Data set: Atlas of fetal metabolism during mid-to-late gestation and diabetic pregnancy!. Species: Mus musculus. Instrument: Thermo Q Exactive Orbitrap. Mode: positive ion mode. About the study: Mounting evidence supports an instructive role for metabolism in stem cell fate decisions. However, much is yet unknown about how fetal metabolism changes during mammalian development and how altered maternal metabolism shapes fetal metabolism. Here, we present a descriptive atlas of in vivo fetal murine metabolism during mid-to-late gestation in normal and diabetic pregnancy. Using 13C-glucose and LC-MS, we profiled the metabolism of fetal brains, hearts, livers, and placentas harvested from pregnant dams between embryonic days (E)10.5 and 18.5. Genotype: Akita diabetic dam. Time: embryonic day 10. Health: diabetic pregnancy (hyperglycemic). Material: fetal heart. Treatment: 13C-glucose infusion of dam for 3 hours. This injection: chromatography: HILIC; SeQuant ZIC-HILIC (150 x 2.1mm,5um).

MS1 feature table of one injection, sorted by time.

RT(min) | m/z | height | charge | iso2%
21.05 | 179.1070 | 3.9e3 | - | -
21.05 | 397.9074 | 3.8e3 | - | -
21.11 | 274.9944 | 3.2e4 | - | -
21.11 | 124.0416 | 1.0e4 | - | -
21.11 | 375.9259 | 9.4e3 | - | -
21.11 | 212.0744 | 8.0e3 | - | -
21.11 | 214.9400 | 5.3e3 | - | -
21.11 | 254.0641 | 5.1e3 | - | -
21.11 | 199.0147 | 4.5e3 | - | -
21.17 | 251.9786 | 2.7e4 | - | -
21.17 | 213.0951 | 1.6e4 | - | -
21.17 | 316.9916 | 1.0e4 | - | -
21.17 | 212.0512 | 8.5e3 | - | -
21.17 | 259.9633 | 7.4e3 | - | -
21.17 | 352.9720 | 6.7e3 | - | -
21.17 | 251.9938 | 6.1e3 | - | -
21.17 | 178.9567 | 4.3e3 | - | -
21.22 | 294.0256 | 1.8e4 | - | -
21.22 | 139.0758 | 4.8e3 | - | -
21.22 | 91.0546 | 4.1e3 | - | -
21.22 | 238.1804 | 3.7e3 | - | -
21.28 | 325.9610 | 9.2e3 | - | -
21.28 | 239.0144 | 7.5e3 | - | -
21.28 | 260.9436 | 5.6e3 | - | -
21.28 | 176.1285 | 4.6e3 | - | -
21.33 | 197.0174 | 9.2e4 | - | -
21.33 | 143.0488 | 8.7e3 | - | -
21.33 | 415.9168 | 4.7e3 | - | -
21.39 | 275.9572 | 5.5e3 | - | -
21.39 | 125.0199 | 4.8e3 | - | -
21.39 | 355.9469 | 4.8e3 | - | -
21.39 | 371.1016 | 4.3e3 | - | -
21.39 | 328.9795 | 4.0e3 | - | -
21.39 | 127.1122 | 3.8e3 | - | -
21.45 | 164.0673 | 1.1e5 | - | -
21.45 | 142.0060 | 2.3e4 | - | -
21.45 | 212.1058 | 2.1e4 | - | -
21.45 | 155.9906 | 8.2e3 | - | -
21.45 | 437.9257 | 8.0e3 | - | -
21.45 | 166.0867 | 4.1e3 | - | -
21.51 | 216.0484 | 2.6e4 | - | -
21.51 | 212.1792 | 2.3e4 | - | -
21.51 | 145.0192 | 2.0e4 | - | -
21.51 | 218.9847 | 1.3e4 | - | -
21.51 | 403.9385 | 1.0e4 | - | -
21.51 | 138.0709 | 8.8e3 | - | -
21.51 | 130.0503 | 6.4e3 | - | -
21.51 | 190.1444 | 5.9e3 | - | -
21.51 | 217.0075 | 5.6e3 | - | -
21.51 | 215.1029 | 4.7e3 | - | -
21.51 | 334.9615 | 4.2e3 | - | -
21.51 | 179.0918 | 4.0e3 | - | -
21.51 | 224.9415 | 4.0e3 | - | -
21.51 | 156.1387 | 3.9e3 | - | -
21.51 | 178.0997 | 3.9e3 | - | -
21.51 | 230.1751 | 3.8e3 | - | -
21.57 | 159.1022 | 5.0e3 | - | -
21.57 | 187.0970 | 3.9e3 | - | -
21.63 | 96.0243 | 4.8e3 | - | -
21.63 | 237.0017 | 4.3e3 | - | -
21.63 | 536.1664 | 3.9e3 | - | -
21.69 | 215.9741 | 2.0e4 | - | -
21.69 | 269.0050 | 1.9e4 | - | -
21.69 | 156.0031 | 1.4e4 | - | -
21.69 | 260.9979 | 1.3e4 | - | -
21.69 | 341.9385 | 7.7e3 | - | -
21.69 | 171.9598 | 5.0e3 | - | -
21.69 | 271.0908 | 4.8e3 | - | -
21.69 | 215.1581 | 4.7e3 | - | -
21.69 | 202.9187 | 4.7e3 | - | -
21.69 | 215.0769 | 4.1e3 | - | -
21.69 | 277.9701 | 3.9e3 | - | -
21.75 | 166.0649 | 1.6e4 | - | -
21.75 | 281.9710 | 6.9e3 | - | -
21.75 | 137.0253 | 5.5e3 | - | -
21.75 | 148.0608 | 4.9e3 | - | -
21.75 | 371.1014 | 4.1e3 | - | -
21.75 | 126.0530 | 3.7e3 | - | -
21.80 | 336.9531 | 4.2e3 | - | -
21.80 | 79.0244 | 4.1e3 | - | -
21.86 | 219.9716 | 1.2e4 | - | -
21.92 | 183.0984 | 9.5e3 | - | -
21.92 | 245.0203 | 7.9e3 | - | -
21.92 | 154.9481 | 4.3e3 | - | -
21.92 | 158.0493 | 4.0e3 | - | -
21.92 | 89.0717 | 3.8e3 | - | -
21.98 | 162.0457 | 7.3e3 | - | -
22.04 | 119.0401 | 1.1e5 | - | -
22.04 | 95.0403 | 1.3e4 | - | -
22.04 | 282.9257 | 8.0e3 | - | -
22.04 | 80.0503 | 5.2e3 | - | -
22.04 | 279.0938 | 4.7e3 | - | -
22.04 | 179.1070 | 3.6e3 | - | -
22.09 | 453.9034 | 1.3e4 | - | -
22.09 | 203.9940 | 1.1e4 | - | -
22.09 | 212.9862 | 6.4e3 | - | -
22.09 | 143.0706 | 4.3e3 | - | -
22.09 | 189.1231 | 3.8e3 | - | -
22.15 | 121.0194 | 2.2e4 | - | -
22.15 | 212.1264 | 1.9e4 | - | -
22.15 | 116.0025 | 1.2e4 | - | -
22.15 | 419.9159 | 1.1e4 | - | -
22.15 | 100.0251 | 8.5e3 | - | -
22.15 | 198.9624 | 7.6e3 | - | -
22.15 | 124.0044 | 6.7e3 | - | -
22.15 | 79.0145 | 6.6e3 | - | -
22.15 | 180.0871 | 5.0e3 | - | -
22.15 | 130.9333 | 3.6e3 | - | -
22.21 | 174.0014 | 3.9e4 | - | -
22.21 | 346.9825 | 3.8e4 | - | -
22.21 | 233.9681 | 2.5e4 | - | -
22.21 | 140.9975 | 1.9e4 | - | -
22.21 | 163.0298 | 1.9e4 | - | -
22.21 | 337.9412 | 9.6e3 | - | -
22.21 | 118.0061 | 7.0e3 | - | -
22.21 | 79.0297 | 6.9e3 | - | -
22.21 | 212.0512 | 6.6e3 | - | -
22.21 | 114.0556 | 6.3e3 | - | -
22.21 | 304.9871 | 5.5e3 | - | -
22.21 | 216.0669 | 4.2e3 | - | -
22.21 | 264.1595 | 3.9e3 | - | -
22.27 | 125.0384 | 1.2e4 | - | -
22.27 | 139.0297 | 9.9e3 | - | -
22.27 | 263.9611 | 8.9e3 | - | -
22.27 | 143.0307 | 8.6e3 | - | -
22.27 | 191.0279 | 5.6e3 | - | -
22.27 | 164.0250 | 4.8e3 | - | -
22.27 | 198.0171 | 4.7e3 | - | -
22.27 | 275.9412 | 4.3e3 | - | -
22.27 | 188.0923 | 3.6e3 | - | -
22.32 | 168.0442 | 9.7e3 | - | -
22.38 | 182.0241 | 6.2e4 | - | -
22.38 | 250.9947 | 5.4e4 | - | -
22.38 | 173.0174 | 3.7e4 | - | -
22.38 | 247.9835 | 2.0e4 | - | -
22.38 | 142.0522 | 6.8e3 | - | -
22.38 | 297.9488 | 6.5e3 | - | -
22.38 | 101.0604 | 6.5e3 | - | -
22.44 | 212.0116 | 1.7e4 | - | -
22.44 | 88.0586 | 9.1e3 | - | -
22.44 | 313.0009 | 6.4e3 | - | -
22.44 | 82.0146 | 5.9e3 | - | -
22.44 | 164.0922 | 4.9e3 | - | -
22.44 | 84.0452 | 4.9e3 | - | -
22.44 | 188.0247 | 4.7e3 | - | -
22.44 | 205.1188 | 4.6e3 | - | -
22.44 | 344.9557 | 3.7e3 | - | -
22.44 | 125.0966 | 3.6e3 | - | -
22.50 | 256.9763 | 5.1e3 | - | -
22.50 | 178.9933 | 4.6e3 | - | -
22.50 | 252.9913 | 3.7e3 | - | -
22.56 | 166.0466 | 6.8e4 | 1 | -
22.56 | 195.9780 | 8.5e3 | - | -
22.56 | 111.0811 | 4.9e3 | - | -
22.62 | 139.0183 | 1.6e5 | - | -
22.62 | 123.0409 | 8.8e4 | - | -
22.62 | 97.9921 | 6.2e4 | - | -
22.62 | 141.0513 | 6.0e4 | - | -
22.62 | 197.0093 | 2.1e4 | - | -
22.62 | 239.9646 | 1.7e4 | - | -
22.62 | 304.9374 | 1.6e4 | - | -
22.62 | 220.9200 | 1.1e4 | - | -
22.62 | 195.9747 | 1.1e4 | - | -
22.62 | 240.9985 | 1.1e4 | - | -
22.62 | 159.0081 | 9.7e3 | - | -
22.62 | 224.0764 | 9.6e3 | - | -
22.62 | 261.9466 | 9.2e3 | - | -
22.62 | 282.9735 | 6.6e3 | - | -
22.62 | 179.0109 | 4.2e3 | - | -
22.67 | 137.9842 | 6.4e4 | - | -
22.67 | 162.9295 | 6.2e4 | - | -
22.67 | 122.0068 | 5.7e4 | 1 | -
22.67 | 135.0671 | 3.4e4 | - | -
22.67 | 136.9502 | 3.1e4 | - | -
22.67 | 96.9580 | 2.7e4 | - | -
22.67 | 212.1057 | 2.5e4 | - | -
22.67 | 212.0135 | 2.5e4 | - | -
22.67 | 291.0690 | 2.4e4 | - | -
22.67 | 274.0574 | 2.1e4 | - | -
22.67 | 275.0914 | 2.0e4 | - | -
22.67 | 157.0289 | 1.5e4 | - | -
22.67 | 165.0679 | 1.3e4 | - | -
22.67 | 356.0066 | 1.0e4 | - | -
22.67 | 260.9126 | 8.7e3 | - | -
22.67 | 223.9867 | 8.7e3 | - | -
22.67 | 182.0294 | 7.3e3 | - | -
22.67 | 236.8983 | 6.7e3 | - | -
22.73 | 290.0351 | 2.0e4 | - | -
22.73 | 163.0333 | 1.4e4 | - | -
22.73 | 113.0967 | 5.7e3 | - | -
22.78 | 212.0914 | 8.2e4 | - | -
22.78 | 257.1539 | 4.2e4 | - | -
22.78 | 394.3536 | 1.4e4 | - | -
22.78 | 212.1162 | 1.3e4 | - | -
22.78 | 166.9754 | 1.3e4 | - | -
22.78 | 234.9185 | 1.1e4 | - | -
22.78 | 482.4060 | 1.0e4 | - | -
22.84 | 279.1597 | 1.9e5 | 1 | -
22.84 | 432.2390 | 1.2e5 | 1 | -
22.84 | 250.0515 | 8.7e4 | - | -
22.84 | 415.2123 | 7.9e4 | 1 | -
22.84 | 288.2539 | 5.5e4 | - | -
22.84 | 318.3008 | 4.9e4 | - | -
22.84 | 351.9379 | 4.4e4 | - | -
22.84 | 212.0630 | 3.8e4 | - | -
22.84 | 339.2648 | 3.5e4 | - | -
22.84 | 304.2487 | 3.3e4 | - | -
22.84 | 258.2069 | 3.1e4 | - | -
22.84 | 374.9039 | 3.0e4 | - | -
22.84 | 284.1973 | 2.8e4 | - | -
22.84 | 418.8939 | 2.7e4 | - | -
22.84 | 332.2801 | 2.6e4 | - | -
22.84 | 406.2233 | 2.5e4 | - | -
22.84 | 315.2536 | 2.4e4 | - | -
22.84 | 293.2228 | 2.4e4 | - | -
22.84 | 452.8819 | 2.0e4 | - | -
22.84 | 212.0337 | 1.9e4 | - | -
22.84 | 330.2180 | 1.8e4 | - | -
22.84 | 373.9458 | 1.8e4 | - | -
22.84 | 311.9454 | 1.6e4 | - | -
22.84 | 313.9836 | 1.5e4 | - | -
22.84 | 438.3799 | 1.5e4 | - | -
22.84 | 146.1179 | 1.4e4 | - | -
22.84 | 327.2283 | 1.3e4 | - | -
22.84 | 546.0002 | 1.3e4 | - | -
22.84 | 249.1858 | 1.3e4 | - | -
22.84 | 350.3272 | 1.2e4 | - | -
22.84 | 296.0521 | 1.2e4 | - | -
22.84 | 306.3007 | 1.1e4 | - | -
22.84 | 126.0531 | 1.0e4 | - | -
22.84 | 428.2765 | 9.7e3 | - | -
22.84 | 256.9841 | 9.5e3 | - | -
22.84 | 251.1280 | 9.4e3 | - | -
22.84 | 232.1912 | 9.2e3 | - | -
22.84 | 280.9843 | 9.1e3 | - | -
22.84 | 408.3692 | 8.7e3 | - | -
22.84 | 399.2515 | 8.2e3 | - | -
22.84 | 234.2071 | 8.0e3 | - | -
22.84 | 340.0419 | 7.6e3 | - | -
22.90 | 278.2120 | 1.7e5 | 1 | -
22.90 | 228.1964 | 1.1e5 | 1 | -
22.90 | 295.2386 | 8.6e4 | 1 | -
22.90 | 258.2433 | 5.9e4 | - | -
22.90 | 262.2383 | 4.3e4 | - | -
22.90 | 212.1290 | 4.1e4 | - | -
22.90 | 222.1494 | 4.1e4 | - | -
22.90 | 214.1807 | 4.0e4 | - | -
22.90 | 256.0594 | 3.9e4 | - | -
22.90 | 212.0597 | 3.6e4 | - | -
22.90 | 244.2276 | 3.3e4 | - | -
22.90 | 235.0809 | 3.1e4 | - | -
22.90 | 375.9382 | 3.0e4 | - | -
22.90 | 213.0952 | 2.8e4 | - | -
22.90 | 378.9011 | 2.6e4 | - | -
22.90 | 267.2071 | 2.3e4 | - | -
22.90 | 230.2120 | 2.3e4 | - | -
22.90 | 216.1965 | 2.2e4 | - | -
22.90 | 234.1858 | 2.1e4 | - | -
22.90 | 166.0867 | 2.0e4 | - | -
22.90 | 300.2902 | 2.0e4 | - | -
22.90 | 316.1888 | 2.0e4 | - | -
22.90 | 316.2853 | 1.9e4 | - | -
22.90 | 299.2587 | 1.7e4 | - | -
22.90 | 246.1970 | 1.7e4 | - | -
22.90 | 161.0965 | 1.7e4 | - | -
22.90 | 212.0541 | 1.7e4 | - | -
22.90 | 353.2076 | 1.7e4 | - | -
22.90 | 211.1699 | 1.6e4 | - | -
22.90 | 353.2669 | 1.6e4 | - | -
22.90 | 423.2498 | 1.6e4 | - | -
22.90 | 294.2071 | 1.4e4 | - | -
22.90 | 310.2016 | 1.4e4 | - | -
22.90 | 150.0271 | 1.3e4 | - | -
22.90 | 268.1912 | 1.3e4 | - | -
22.90 | 286.2748 | 1.3e4 | - | -
22.90 | 257.2227 | 1.3e4 | - | -
22.90 | 260.2225 | 1.2e4 | - | -
22.90 | 236.1648 | 1.1e4 | - | -
22.90 | 283.2021 | 1.1e4 | - | -
22.90 | 163.0758 | 1.1e4 | - | -
22.90 | 283.2637 | 1.1e4 | - | -
22.90 | 376.3427 | 1.1e4 | - | -
22.90 | 242.2120 | 1.0e4 | - | -
22.90 | 212.0738 | 9.9e3 | - | -
22.90 | 346.3322 | 9.8e3 | - | -
22.90 | 188.1652 | 9.5e3 | - | -
22.90 | 193.1705 | 9.3e3 | - | -
22.90 | 315.1503 | 8.6e3 | - | -
22.90 | 239.1286 | 8.3e3 | - | -
22.90 | 115.1236 | 7.9e3 | - | -
22.90 | 201.1855 | 7.8e3 | - | -
22.90 | 149.0601 | 7.5e3 | - | -
22.90 | 218.9367 | 7.1e3 | - | -
22.95 | 250.1807 | 7.9e4 | 1 | -
22.95 | 238.1807 | 7.6e4 | 1 | -
22.95 | 224.2014 | 7.2e4 | - | -
22.95 | 117.0705 | 6.1e4 | - | -
22.95 | 228.2327 | 6.0e4 | - | -
22.95 | 200.2015 | 5.2e4 | - | -
22.95 | 210.1860 | 5.0e4 | - | -
22.95 | 272.2590 | 4.9e4 | - | -
22.95 | 172.1700 | 4.5e4 | - | -
22.95 | 209.0694 | 4.3e4 | - | -
22.95 | 220.1701 | 4.3e4 | - | -
22.95 | 225.1966 | 4.1e4 | - | -
22.95 | 405.2004 | 3.4e4 | - | -
22.95 | 200.1650 | 3.2e4 | - | -
22.95 | 186.1858 | 3.1e4 | - | -
22.95 | 212.1318 | 3.0e4 | - | -
22.95 | 214.2170 | 2.4e4 | - | -
22.95 | 370.2342 | 2.1e4 | - | -
22.95 | 198.1859 | 2.0e4 | - | -
22.95 | 297.1604 | 1.8e4 | - | -
22.95 | 370.9827 | 1.7e4 | - | -
22.95 | 381.2982 | 1.7e4 | - | -
22.95 | 212.0818 | 1.6e4 | - | -
22.95 | 261.1602 | 1.6e4 | - | -
22.95 | 240.1964 | 1.6e4 | - | -
22.95 | 242.2482 | 1.6e4 | - | -
22.95 | 318.9393 | 1.5e4 | - | -
22.95 | 156.1387 | 1.5e4 | - | -
22.95 | 265.1917 | 1.5e4 | - | -
22.95 | 269.1863 | 1.5e4 | - | -
22.95 | 264.2076 | 1.5e4 | - | -
22.95 | 313.1906 | 1.4e4 | - | -
22.95 | 230.1182 | 1.4e4 | - | -
22.95 | 177.1278 | 1.3e4 | - | -
22.95 | 162.1129 | 1.3e4 | - | -
22.95 | 154.1230 | 1.3e4 | - | -
22.95 | 219.0993 | 1.2e4 | - | -
22.95 | 173.1290 | 1.2e4 | - | -
22.95 | 174.1494 | 1.1e4 | - | -
22.95 | 113.1080 | 1.1e4 | - | -
22.95 | 208.1702 | 9.9e3 | - | -
22.95 | 270.2434 | 9.5e3 | - | -
22.95 | 223.1697 | 9.0e3 | - | -
22.95 | 251.1761 | 8.9e3 | - | -
22.95 | 388.2125 | 8.7e3 | - | -
22.95 | 299.3060 | 8.7e3 | - | -
22.95 | 170.1545 | 8.6e3 | - | -
22.95 | 208.1814 | 8.4e3 | - | -
22.95 | 295.1656 | 7.4e3 | - | -
23.00 | 237.1967 | 1.8e5 | 1 | -
23.00 | 249.1966 | 1.5e5 | 1 | -
23.00 | 256.2640 | 8.0e4 | 1 | -
23.00 | 236.0741 | 5.3e4 | - | -
23.00 | 223.1810 | 4.1e4 | - | -
23.00 | 222.1857 | 3.4e4 | - | -
23.00 | 212.1062 | 3.4e4 | - | -
23.00 | 151.0870 | 3.0e4 | - | -
23.00 | 169.1340 | 2.7e4 | - | -
23.00 | 396.9166 | 2.5e4 | - | -
23.00 | 180.1023 | 2.4e4 | - | -
23.00 | 338.3422 | 2.1e4 | - | -
23.00 | 433.3574 | 2.1e4 | - | -
23.00 | 144.1387 | 2.0e4 | - | -
23.00 | 335.1582 | 1.3e4 | - | -
23.00 | 212.1376 | 1.3e4 | - | -
23.00 | 162.0918 | 1.2e4 | - | -
23.00 | 241.0862 | 1.2e4 | - | -
23.00 | 226.1229 | 1.1e4 | - | -
23.00 | 284.2953 | 1.1e4 | - | -
23.00 | 250.1918 | 1.1e4 | - | -
23.00 | 194.1546 | 1.0e4 | - | -
23.00 | 91.0549 | 8.1e3 | - | -
23.00 | 140.9594 | 7.8e3 | - | -
23.00 | 248.2226 | 7.5e3 | - | -
23.00 | 232.1703 | 7.3e3 | - | -
23.00 | 278.9036 | 7.2e3 | - | -
23.00 | 268.1043 | 6.9e3 | - | -
23.06 | 190.9577 | 2.8e4 | - | -
23.06 | 400.8881 | 2.7e4 | - | -
23.06 | 245.2017 | 2.0e4 | - | -
23.06 | 236.2014 | 1.9e4 | - | -
23.06 | 122.0969 | 1.3e4 | - | -
23.06 | 616.1777 | 1.2e4 | 1 | -
23.06 | 222.1971 | 1.2e4 | - | -
23.06 | 111.0923 | 7.6e3 | - | -
23.12 | 220.1336 | 5.6e4 | - | -
23.12 | 188.9581 | 2.8e4 | - | -
23.12 | 181.1703 | 2.4e4 | - | -
23.12 | 195.1861 | 2.1e4 | - | -
23.12 | 139.1233 | 1.8e4 | - | -
23.12 | 167.1547 | 1.3e4 | - | -
23.12 | 261.1964 | 1.2e4 | - | -
23.12 | 250.9881 | 1.1e4 | - | -
23.12 | 313.3215 | 7.9e3 | - | -
23.12 | 125.1078 | 7.7e3 | - | -
23.17 | 246.2431 | 1.8e5 | 1 | -
23.17 | 274.2743 | 1.3e5 | 1 | -
23.17 | 218.2118 | 7.3e4 | - | -
23.17 | 158.0968 | 2.3e4 | - | -
23.17 | 198.0918 | 1.6e4 | - | -
23.17 | 144.0812 | 1.2e4 | - | -
23.17 | 226.1597 | 1.1e4 | - | -
23.17 | 219.1495 | 1.0e4 | - | -
23.17 | 186.9528 | 5.7e3 | - | -
23.17 | 79.0298 | 5.4e3 | - | -
23.17 | 338.8844 | 5.1e3 | - | -
23.23 | 122.0605 | 8.0e4 | - | -
